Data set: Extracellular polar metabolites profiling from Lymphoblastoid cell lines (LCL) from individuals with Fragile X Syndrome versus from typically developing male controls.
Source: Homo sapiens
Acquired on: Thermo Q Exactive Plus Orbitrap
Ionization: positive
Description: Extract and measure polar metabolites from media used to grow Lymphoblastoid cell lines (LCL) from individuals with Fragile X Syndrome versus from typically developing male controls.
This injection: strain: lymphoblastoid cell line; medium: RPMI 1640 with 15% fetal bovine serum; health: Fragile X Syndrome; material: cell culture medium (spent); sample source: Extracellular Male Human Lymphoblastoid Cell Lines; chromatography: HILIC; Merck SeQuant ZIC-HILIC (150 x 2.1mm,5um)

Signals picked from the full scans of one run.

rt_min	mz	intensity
7.67	130.164	2.9e4
7.69	416.193	2.2e5
7.69	241.129	2.0e5
7.69	80.948	1.4e5
7.69	322.066	9.5e4
7.69	212.105	8.7e4
7.69	248.113	8.6e4
7.69	309.041	6.1e4
7.69	163.133	4.8e4
7.69	161.096	4.1e4
7.69	112.040	3.9e4
7.69	195.113	3.6e4
7.69	179.092	3.2e4
7.69	759.220	3.0e4
7.71	142.074	8.0e4
7.71	697.993	7.4e4
7.71	176.952	6.7e4
7.71	265.103	6.6e4
7.71	127.099	6.6e4
7.71	244.118	6.5e4
7.71	133.061	5.2e4
7.71	314.084	4.8e4
7.71	204.123	3.7e4
7.71	129.139	3.6e4
7.74	284.196	2.0e5
7.74	215.983	1.3e5
7.74	414.177	1.2e5
7.74	355.171	6.2e4
7.74	212.212	5.6e4
7.74	122.060	3.5e4
7.76	280.043	3.9e4
7.76	346.124	3.5e4
7.79	310.113	3.9e5
7.79	233.063	3.0e5
7.79	393.117	2.8e5
7.79	292.102	2.3e5
7.79	428.275	9.1e4
7.79	354.076	8.8e4
7.79	709.514	6.9e4
7.79	165.001	5.2e4
7.79	103.087	5.0e4
7.79	282.064	4.7e4
7.79	283.122	3.7e4
7.79	213.159	3.3e4
7.81	405.189	3.5e5
7.81	187.108	2.6e5
7.81	950.707	2.3e5
7.81	950.596	1.7e5
7.81	303.118	1.2e5
7.81	191.102	8.5e4
7.81	415.210	8.2e4
7.81	392.120	7.4e4
7.81	248.137	5.7e4
7.81	234.097	4.8e4
7.81	139.018	3.6e4
7.83	307.026	2.3e5
7.83	351.158	2.0e5
7.83	951.042	1.9e5
7.83	951.153	1.3e5
7.83	227.100	1.0e5
7.83	198.017	9.1e4
7.83	130.097	8.8e4
7.83	181.014	8.4e4
7.83	141.051	8.2e4
7.83	339.264	5.0e4
7.86	332.095	3.5e5
7.86	950.819	2.4e5
7.86	162.076	2.3e5
7.86	142.134	1.5e5
7.86	128.954	1.5e5
7.86	146.980	1.4e5
7.86	164.029	1.4e5
7.86	294.118	1.1e5
7.86	199.056	9.7e4
7.86	261.121	9.6e4
7.86	495.075	9.4e4
7.86	383.115	8.2e4
7.86	158.030	7.2e4
7.86	189.087	6.3e4
7.86	251.054	5.9e4
7.86	190.144	5.4e4
7.88	214.012	3.0e5
7.88	950.930	1.9e5
7.88	244.079	1.8e5
7.88	179.037	1.6e5
7.88	403.425	1.4e5
7.88	180.062	7.9e4
7.88	190.050	7.3e4
7.88	406.131	6.6e4
7.88	172.985	6.6e4
7.88	221.063	6.4e4
7.88	445.164	6.3e4
7.88	160.983	6.0e4
7.91	196.064	3.6e5
7.91	273.108	2.5e5
7.91	188.066	1.6e5
7.91	141.983	1.6e5
7.91	216.007	1.1e5
7.91	89.108	1.0e5
7.91	260.071	7.4e4
